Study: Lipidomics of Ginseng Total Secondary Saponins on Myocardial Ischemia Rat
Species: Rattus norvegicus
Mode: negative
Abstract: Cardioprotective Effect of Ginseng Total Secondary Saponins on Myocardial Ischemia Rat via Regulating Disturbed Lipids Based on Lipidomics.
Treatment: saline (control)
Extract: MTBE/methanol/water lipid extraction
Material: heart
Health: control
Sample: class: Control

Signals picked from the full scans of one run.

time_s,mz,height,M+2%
1101,762.516,2.1e3,-
1104,792.494,1.9e3,-
1107,1185.736,1.7e3,-
1111,854.597,1.6e3,-
1118,677.498,2.4e3,-
1120,966.663,2.8e3,-
1123,723.478,1.4e3,-
1124,725.509,2.1e3,-
1139,790.539,1.9e3,-
1139,766.540,1.6e3,-
1139,830.592,1.4e3,-
1140,967.667,1.9e3,-
1140,836.567,1.4e3,-
1151,837.481,1.5e3,-
1153,413.279,9.4e2,-
1155,849.565,1.9e3,-
1158,724.481,1.0e3,-
1160,762.514,2.0e3,-
1161,941.639,1.3e3,-
1162,967.667,1.7e3,-
1164,766.540,1.7e3,-
1165,904.575,3.2e3,-
1166,413.279,1.1e3,-
1174,950.676,3.5e3,-
1176,837.482,1.4e3,-
1178,762.514,1.5e3,-
1182,600.390,1.3e3,-
1196,677.497,2.0e3,-
1197,828.570,2.9e3,-
1198,875.599,1.3e3,-
1201,725.510,2.0e3,-
1202,966.664,2.3e3,-
1203,863.485,1.9e3,-
1209,413.279,1.5e3,-
1211,849.565,2.1e3,-
1211,762.512,1.1e3,-
1218,742.499,2.7e3,-
1222,762.513,1.4e3,-
1225,863.484,1.8e3,-
1234,677.497,2.0e3,-
1234,413.279,9.0e2,-
1240,849.564,2.2e3,-
1241,905.576,1.6e3,-
1244,863.486,1.7e3,-
1251,855.584,1.8e3,-
1252,725.510,1.6e3,-
1252,413.279,1.3e3,-
1259,766.540,1.4e3,-
1261,737.484,1.2e3,-
1266,855.584,2.1e3,-
1267,966.664,2.5e3,-
1268,413.279,1.2e3,-
1269,863.485,1.2e3,-
1271,849.565,1.9e3,-
1277,737.484,1.7e3,-
1284,863.485,1.5e3,-
1285,725.509,1.7e3,-
1289,828.571,2.0e3,-
1289,919.499,1.5e3,-
1289,837.480,9.3e2,-
1300,725.510,1.4e3,-
1308,849.565,2.0e3,-
1311,413.279,1.2e3,-
1316,838.595,3.7e3,-
1318,905.580,1.6e3,-
1327,792.494,1.4e3,-
1328,677.498,1.7e3,-
1328,855.584,1.6e3,-
1337,836.565,1.2e3,-
1338,600.390,1.7e3,-
1338,413.278,1.2e3,-
1340,855.584,1.9e3,-
1346,849.565,1.5e3,-
1351,941.640,1.4e3,-
1351,413.279,1.0e3,-
1354,806.413,2.2e3,-
1362,828.570,2.0e3,-
1362,792.493,9.8e2,-
1366,905.579,1.4e3,-
1369,677.498,1.6e3,-
1376,725.509,1.4e3,-
1378,849.564,1.7e3,-
1390,863.485,8.9e2,-
1406,828.570,1.8e3,-
1408,966.664,2.7e3,-
1412,742.500,1.9e3,-
1417,600.392,1.5e3,-
